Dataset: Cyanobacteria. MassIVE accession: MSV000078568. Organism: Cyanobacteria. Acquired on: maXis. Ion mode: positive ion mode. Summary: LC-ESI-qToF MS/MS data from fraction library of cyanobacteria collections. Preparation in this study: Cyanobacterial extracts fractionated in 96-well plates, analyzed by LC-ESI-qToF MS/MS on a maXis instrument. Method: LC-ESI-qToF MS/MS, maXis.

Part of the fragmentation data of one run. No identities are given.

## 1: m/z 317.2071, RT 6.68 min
{m=145.0596;h=3 m=151.0925;h=4 m=154.0822;h=3 m=168.0556;h=3 m=171.0802;h=4 m=185.0940;h=3 m=203.1734;h=3 m=215.1499;h=3 m=255.1806;h=3 m=273.1188;h=3 m=279.1648;h=4 m=279.2346;h=3 m=315.1906;h=6 m=317.2069;h=100}

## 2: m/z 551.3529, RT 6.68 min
{m=200.1040;h=4 m=201.0963;h=4 m=249.0685;h=4 m=253.0959;h=4 m=273.2175;h=4 m=309.1653;h=4 m=330.1836;h=4 m=341.2736;h=4 m=343.1440;h=4 m=449.9806;h=5 m=465.2406;h=6 m=548.2273;h=4 m=549.2267;h=6 m=551.3522;h=100}

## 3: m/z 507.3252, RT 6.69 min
{m=107.0514;h=6 m=131.0965;h=7 m=157.0687;h=6 m=199.0945;h=5 m=269.1368;h=6 m=327.0157;h=7 m=359.2265;h=5 m=368.1082;h=6 m=371.8870;h=6 m=404.2271;h=5 m=413.1962;h=6 m=421.2200;h=10 m=504.3516;h=14 m=507.3315;h=100}

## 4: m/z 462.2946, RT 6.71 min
{m=141.0887;h=13 m=143.0659;h=13 m=189.0223;h=14 m=194.0660;h=13 m=195.0655;h=17 m=241.0986;h=14 m=248.1335;h=12 m=253.1013;h=21 m=263.1222;h=13 m=292.1221;h=13 m=293.1350;h=33 m=331.2227;h=14 m=332.8075;h=13 m=462.2942;h=100}

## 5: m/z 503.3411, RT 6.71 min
{m=129.0513;h=10 m=133.1006;h=20 m=176.1470;h=11 m=181.0466;h=12 m=195.1044;h=11 m=237.0728;h=10 m=238.8967;h=10 m=306.0795;h=14 m=439.1371;h=10 m=444.2782;h=11 m=454.2173;h=12 m=500.2581;h=11 m=501.3283;h=17 m=503.3396;h=100}

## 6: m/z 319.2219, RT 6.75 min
{m=131.0836;h=8 m=141.1267;h=8 m=143.0794;h=10 m=145.0983;h=8 m=151.0947;h=11 m=153.1279;h=12 m=159.1112;h=8 m=167.0898;h=8 m=205.1598;h=9 m=217.1519;h=16 m=275.1989;h=13 m=317.1377;h=8 m=317.2078;h=66 m=319.2226;h=100}

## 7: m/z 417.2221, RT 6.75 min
{m=141.0581;h=7 m=155.0873;h=9 m=179.1450;h=13 m=203.1061;h=7 m=221.1562;h=7 m=229.1601;h=7 m=236.1333;h=7 m=291.1186;h=8 m=299.1449;h=8 m=317.1714;h=17 m=319.2214;h=18 m=333.1894;h=7 m=385.2349;h=10 m=417.2237;h=100}

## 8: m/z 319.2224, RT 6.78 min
{m=117.0701;h=9 m=133.1100;h=8 m=156.0953;h=9 m=159.1188;h=12 m=161.0940;h=9 m=181.1219;h=9 m=201.1638;h=8 m=205.1562;h=16 m=224.0815;h=8 m=257.1947;h=14 m=273.2226;h=9 m=301.2072;h=9 m=317.2074;h=72 m=319.2243;h=100}

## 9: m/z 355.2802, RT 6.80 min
{m=121.0628;h=5 m=133.0840;h=2 m=151.0414;h=1 m=165.0915;h=4 m=183.0995;h=2 m=198.0513;h=1 m=227.1271;h=10 m=228.1246;h=2 m=229.1328;h=2 m=247.2082;h=1 m=295.1964;h=1 m=313.2564;h=1 m=353.2660;h=13 m=355.2823;h=100}

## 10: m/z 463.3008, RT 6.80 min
{m=99.0498;h=3 m=144.0452;h=3 m=155.0643;h=3 m=220.0416;h=3 m=228.9099;h=3 m=230.0950;h=3 m=261.2129;h=3 m=301.1240;h=3 m=314.8896;h=3 m=337.1594;h=5 m=355.1307;h=3 m=385.8613;h=3 m=420.7974;h=4 m=463.3019;h=100}

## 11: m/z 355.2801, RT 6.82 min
{m=121.0625;h=4 m=122.0665;h=1 m=139.0775;h=1 m=165.0895;h=5 m=166.0948;h=1 m=209.1157;h=2 m=227.1265;h=14 m=228.1274;h=3 m=264.2615;h=1 m=265.0808;h=1 m=288.9208;h=1 m=353.1960;h=1 m=353.2648;h=6 m=355.2818;h=100}

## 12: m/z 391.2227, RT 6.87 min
{m=143.0842;h=9 m=149.0204;h=12 m=175.0685;h=9 m=197.1255;h=10 m=207.0649;h=9 m=215.0833;h=9 m=261.2130;h=10 m=267.0615;h=9 m=307.1395;h=9 m=335.9855;h=9 m=351.1550;h=14 m=383.2036;h=10 m=389.2517;h=11 m=391.2239;h=100}

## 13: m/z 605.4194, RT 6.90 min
{m=105.0713;h=11 m=233.0872;h=12 m=258.2742;h=12 m=263.0977;h=10 m=286.3371;h=11 m=301.1361;h=20 m=333.1924;h=11 m=353.2638;h=11 m=426.9188;h=12 m=431.2066;h=14 m=437.2412;h=11 m=537.3373;h=12 m=570.2095;h=11 m=605.4277;h=100}

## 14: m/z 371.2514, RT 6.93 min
{m=143.0863;h=28 m=163.1533;h=28 m=203.1054;h=28 m=213.0473;h=28 m=227.1225;h=62 m=270.3130;h=35 m=279.2714;h=29 m=301.1462;h=28 m=332.2158;h=25 m=333.2215;h=37 m=336.1308;h=25 m=352.3190;h=24 m=369.2487;h=66 m=371.2556;h=100}

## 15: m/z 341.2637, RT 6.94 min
{m=105.0654;h=8 m=133.1030;h=8 m=270.3174;h=7 m=274.8951;h=10 m=295.2161;h=8 m=297.6732;h=6 m=301.1413;h=6 m=301.2104;h=6 m=303.1861;h=6 m=321.2436;h=6 m=325.2120;h=6 m=330.1372;h=7 m=339.2512;h=14 m=341.2661;h=100}

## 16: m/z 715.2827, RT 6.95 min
{m=355.2840;h=18 m=375.2491;h=17 m=376.2623;h=9 m=451.2662;h=22 m=453.2670;h=10 m=651.2842;h=39 m=653.2844;h=27 m=656.2856;h=9 m=669.2891;h=10 m=670.3074;h=10 m=671.2947;h=10 m=672.3009;h=8 m=713.2851;h=72 m=715.2841;h=100}

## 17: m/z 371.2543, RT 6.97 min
{m=129.0536;h=23 m=165.0913;h=19 m=227.1270;h=17 m=270.3251;h=25 m=271.3150;h=20 m=324.3284;h=18 m=335.2878;h=16 m=336.2932;h=17 m=341.1821;h=19 m=342.2233;h=18 m=352.3170;h=41 m=354.7630;h=22 m=369.2470;h=42 m=371.2561;h=100}

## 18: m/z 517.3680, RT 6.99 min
{m=107.0433;h=9 m=140.0268;h=9 m=237.1863;h=9 m=259.1483;h=11 m=303.2378;h=11 m=312.9815;h=8 m=353.0742;h=9 m=353.2239;h=8 m=361.2177;h=11 m=377.2070;h=9 m=386.0448;h=8 m=488.2943;h=10 m=515.3319;h=22 m=517.3670;h=100}

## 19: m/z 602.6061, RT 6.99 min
{m=118.9206;h=10 m=179.0702;h=10 m=203.0743;h=9 m=226.9534;h=9 m=239.1276;h=9 m=270.3131;h=100 m=303.1130;h=9 m=305.1714;h=9 m=315.2109;h=9 m=355.2887;h=9 m=375.2478;h=15 m=384.2168;h=10 m=508.7671;h=10 m=600.2776;h=9}

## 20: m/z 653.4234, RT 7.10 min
{m=121.1010;h=10 m=135.0410;h=9 m=201.1275;h=9 m=214.1177;h=9 m=215.1383;h=10 m=249.1849;h=10 m=303.2480;h=10 m=318.2215;h=9 m=341.2701;h=12 m=355.2814;h=100 m=356.2869;h=14 m=361.9820;h=9 m=570.2761;h=9 m=649.4191;h=9}

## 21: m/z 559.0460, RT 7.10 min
{m=135.0804;h=10 m=145.0869;h=10 m=183.2008;h=11 m=281.1239;h=10 m=288.9196;h=15 m=335.1501;h=11 m=340.0065;h=11 m=356.9078;h=14 m=399.3363;h=11 m=445.2395;h=11 m=487.2260;h=10 m=493.1398;h=10 m=557.0487;h=46 m=559.0484;h=100}

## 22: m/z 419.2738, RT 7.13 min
{m=178.9665;h=7 m=217.1607;h=7 m=220.0800;h=7 m=235.0975;h=7 m=256.0658;h=7 m=281.8789;h=8 m=283.1940;h=8 m=332.7280;h=7 m=350.9161;h=8 m=355.2785;h=12 m=382.3156;h=8 m=389.2530;h=8 m=417.2522;h=22 m=419.2754;h=100}

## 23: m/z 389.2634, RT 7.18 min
{m=175.1470;h=4 m=197.1528;h=4 m=233.0839;h=3 m=261.1951;h=5 m=283.2131;h=4 m=310.6823;h=4 m=311.2509;h=4 m=347.1966;h=4 m=366.6963;h=4 m=371.1731;h=4 m=372.2832;h=5 m=386.2475;h=5 m=387.2480;h=10 m=389.2643;h=100}

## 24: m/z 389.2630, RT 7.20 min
{m=148.0477;h=3 m=175.0105;h=3 m=250.1734;h=4 m=261.2058;h=5 m=262.1773;h=7 m=270.1146;h=3 m=302.2080;h=9 m=303.2220;h=3 m=304.1607;h=3 m=372.2890;h=4 m=382.2805;h=3 m=387.2089;h=3 m=387.2475;h=20 m=389.2651;h=100}

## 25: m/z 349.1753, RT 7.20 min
{m=105.0685;h=9 m=109.1043;h=10 m=121.0979;h=20 m=151.0956;h=27 m=151.1442;h=11 m=163.1409;h=9 m=227.0947;h=9 m=272.1465;h=10 m=280.1806;h=9 m=301.2153;h=11 m=315.2686;h=13 m=333.2918;h=32 m=347.2460;h=10 m=349.1759;h=100}

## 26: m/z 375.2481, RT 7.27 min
{m=99.0774;h=5 m=122.0360;h=7 m=195.1211;h=5 m=213.1258;h=6 m=234.1491;h=6 m=245.1172;h=11 m=248.2088;h=5 m=271.1096;h=5 m=289.1463;h=5 m=295.1611;h=5 m=297.2369;h=5 m=329.1323;h=5 m=348.2476;h=6 m=375.2493;h=100}

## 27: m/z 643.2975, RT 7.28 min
{m=178.9983;h=7 m=311.2630;h=6 m=312.2473;h=6 m=341.2224;h=8 m=361.2101;h=6 m=362.9144;h=9 m=367.2155;h=6 m=559.3401;h=6 m=567.7078;h=7 m=570.7518;h=8 m=574.3284;h=8 m=641.1982;h=7 m=641.3015;h=93 m=643.3033;h=100}

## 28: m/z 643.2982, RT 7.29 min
{m=164.0673;h=2 m=183.0283;h=2 m=201.1189;h=3 m=311.0826;h=2 m=353.6876;h=3 m=355.2734;h=5 m=407.2020;h=2 m=506.9186;h=3 m=533.3169;h=3 m=611.2946;h=2 m=641.0869;h=2 m=641.1593;h=2 m=641.3008;h=100 m=643.2986;h=99}

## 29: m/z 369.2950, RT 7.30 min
{m=165.0874;h=5 m=211.1702;h=6 m=213.0821;h=6 m=226.1744;h=6 m=227.1213;h=16 m=232.0855;h=8 m=239.1520;h=5 m=255.2252;h=6 m=277.2162;h=6 m=311.3074;h=5 m=320.2770;h=6 m=340.1971;h=6 m=367.2816;h=12 m=369.2959;h=100}

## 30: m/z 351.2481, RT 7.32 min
{m=101.0963;h=7 m=117.0244;h=6 m=121.0613;h=7 m=151.0938;h=17 m=152.0956;h=10 m=186.1106;h=7 m=230.1636;h=7 m=289.1679;h=8 m=309.2208;h=11 m=333.2984;h=28 m=348.2840;h=11 m=349.1765;h=45 m=349.2917;h=8 m=351.2479;h=100}
